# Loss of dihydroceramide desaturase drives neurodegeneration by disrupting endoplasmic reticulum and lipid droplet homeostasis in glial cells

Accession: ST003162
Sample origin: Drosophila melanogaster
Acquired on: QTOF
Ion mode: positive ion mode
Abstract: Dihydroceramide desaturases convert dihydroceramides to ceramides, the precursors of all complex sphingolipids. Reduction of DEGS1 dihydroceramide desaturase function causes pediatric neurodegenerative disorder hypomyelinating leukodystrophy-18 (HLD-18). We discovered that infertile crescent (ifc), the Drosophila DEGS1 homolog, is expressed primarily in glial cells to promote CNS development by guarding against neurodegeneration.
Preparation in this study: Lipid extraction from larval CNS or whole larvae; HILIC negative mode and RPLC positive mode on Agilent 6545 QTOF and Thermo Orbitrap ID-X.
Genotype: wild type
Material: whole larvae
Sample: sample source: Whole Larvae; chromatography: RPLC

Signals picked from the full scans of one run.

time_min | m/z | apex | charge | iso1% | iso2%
18.37 | 602.491 | 2.5e3 | 1 | 48 | -
18.40 | 369.257 | 2.5e3 | - | - | -
18.41 | 805.580 | 1.9e3 | 1 | 68 | -
18.41 | 453.229 | 1.6e3 | - | - | -
18.41 | 563.465 | 2.6e3 | 1 | 42 | -
18.41 | 800.624 | 1.6e3 | 1 | 57 | -
18.41 | 579.437 | 1.4e3 | - | - | -
18.45 | 110.009 | 1.5e3 | - | - | -
18.46 | 730.573 | 3.1e3 | 1 | 61 | -
18.46 | 1072.307 | 1.8e3 | 1 | 87 | 88
18.49 | 792.555 | 6.0e3 | 1 | 55 | 26
18.49 | 769.555 | 3.0e3 | - | - | -
18.49 | 754.570 | 1.6e3 | - | - | -
18.50 | 778.589 | 7.1e3 | 1 | 57 | -
18.50 | 768.563 | 5.6e3 | - | - | -
18.50 | 1347.881 | 3.5e3 | 1 | 91 | 56
18.50 | 1342.925 | 1.8e3 | 1 | 98 | 53
18.50 | 787.558 | 1.3e3 | - | - | -
18.51 | 790.533 | 2.9e3 | 1 | 62 | -
18.51 | 657.468 | 2.1e3 | 1 | 39 | -
18.52 | 1251.926 | 8.0e3 | 1 | 82 | 39
18.53 | 549.488 | 4.3e3 | 1 | 38 | -
18.53 | 1155.970 | 2.0e3 | 1 | 86 | -
18.53 | 668.619 | 1.7e3 | 1 | 64 | -
18.53 | 339.289 | 1.6e3 | - | - | -
18.54 | 780.585 | 1.7e3 | - | - | -
18.55 | 772.588 | 1.9e3 | 1 | 53 | -
18.55 | 650.535 | 3.9e3 | 1 | 47 | -
18.56 | 655.491 | 2.3e3 | 1 | 60 | -
18.58 | 671.464 | 1.4e3 | - | - | -
18.60 | 610.184 | 2.6e3 | 1 | 58 | 43
18.62 | 311.258 | 1.5e3 | - | - | -
18.63 | 1277.941 | 1.3e3 | 1 | 76 | -
18.64 | 575.503 | 1.8e3 | - | - | -
18.70 | 201.103 | 2.0e3 | - | - | -
18.72 | 590.545 | 2.6e3 | - | - | -
18.75 | 630.543 | 3.8e3 | 1 | 53 | -
18.83 | 610.586 | 1.9e3 | - | - | -
18.83 | 164.922 | 1.7e3 | - | - | -
18.84 | 636.556 | 6.0e3 | 1 | 57 | -
18.84 | 657.486 | 5.7e3 | 1 | 45 | 28
18.84 | 548.540 | 5.3e3 | 1 | 47 | -
18.84 | 604.506 | 4.4e3 | 1 | 42 | -
18.85 | 624.605 | 1.6e3 | - | - | -
18.86 | 667.671 | 5.2e3 | 1 | 49 | -
18.86 | 653.655 | 2.7e3 | 1 | 50 | -
19.04 | 84.960 | 3.2e3 | - | - | -
19.04 | 620.559 | 1.4e3 | - | - | -
19.11 | 600.520 | 1.9e3 | - | - | -
19.11 | 288.922 | 1.8e3 | - | - | -
19.14 | 122.054 | 1.6e3 | - | - | -
19.17 | 652.671 | 7.6e3 | 1 | 44 | -
19.17 | 587.548 | 6.1e3 | 1 | 43 | 14
19.17 | 623.619 | 1.9e3 | - | - | -
19.19 | 603.523 | 1.4e3 | - | - | -
19.19 | 609.601 | 1.3e3 | - | - | -
19.23 | 710.629 | 2.5e3 | - | - | -
19.23 | 696.614 | 1.8e3 | - | - | -
19.23 | 647.464 | 8.1e3 | 1 | 43 | 18
19.26 | 614.547 | 1.9e3 | - | - | -
19.28 | 596.597 | 3.4e3 | 1 | 47 | -
19.33 | 657.506 | 4.0e3 | 1 | 53 | -
19.33 | 652.551 | 4.7e3 | 1 | 53 | 14
19.33 | 673.480 | 3.2e3 | 1 | 40 | -
19.38 | 226.952 | 2.8e3 | - | - | -
19.40 | 591.496 | 3.7e3 | 1 | 51 | -
19.42 | 607.470 | 1.7e3 | - | - | -
19.42 | 769.595 | 1.3e3 | - | - | -
19.43 | 549.416 | 1.3e3 | - | - | -
19.48 | 339.290 | 1.3e3 | - | - | -
19.48 | 696.650 | 1.3e3 | - | - | -
19.50 | 577.519 | 2.2e3 | - | - | -
19.51 | 684.202 | 5.7e3 | 1 | 70 | 57
19.53 | 149.023 | 1.4e3 | - | - | -
19.58 | 643.527 | 6.1e3 | 1 | 49 | 13
19.58 | 659.501 | 4.0e3 | 1 | 49 | -
19.58 | 638.573 | 3.4e3 | 1 | 48 | -
19.60 | 679.431 | 1.9e3 | - | - | -
19.67 | 123.090 | 2.2e3 | - | - | -
19.83 | 616.564 | 1.9e3 | - | - | -
19.95 | 745.595 | 1.4e3 | 1 | 76 | -
20.02 | 628.551 | 2.0e3 | - | - | -
20.02 | 633.507 | 1.3e3 | - | - | -
20.04 | 771.612 | 1.4e3 | - | - | -
20.05 | 438.379 | 1.4e3 | - | - | -
20.05 | 772.614 | 1.4e3 | - | - | -
20.06 | 766.653 | 1.5e3 | - | - | -
20.08 | 615.580 | 3.4e3 | 1 | 52 | -
20.09 | 593.598 | 7.1e3 | 1 | 47 | 10
20.10 | 694.718 | 9.1e3 | 1 | 51 | 13
20.10 | 680.702 | 4.2e3 | 1 | 53 | -
20.10 | 656.573 | 1.5e3 | - | - | -
20.11 | 659.522 | 7.1e3 | 1 | 48 | -
20.11 | 738.660 | 2.1e3 | 1 | 53 | -
20.12 | 675.496 | 4.9e3 | 1 | 42 | 18
20.12 | 724.645 | 1.6e3 | - | - | -
20.16 | 797.627 | 1.7e3 | 1 | 46 | -
20.16 | 441.298 | 2.7e3 | - | - | -
20.25 | 784.667 | 1.3e3 | - | - | -
20.27 | 619.527 | 6.8e3 | 1 | 42 | -
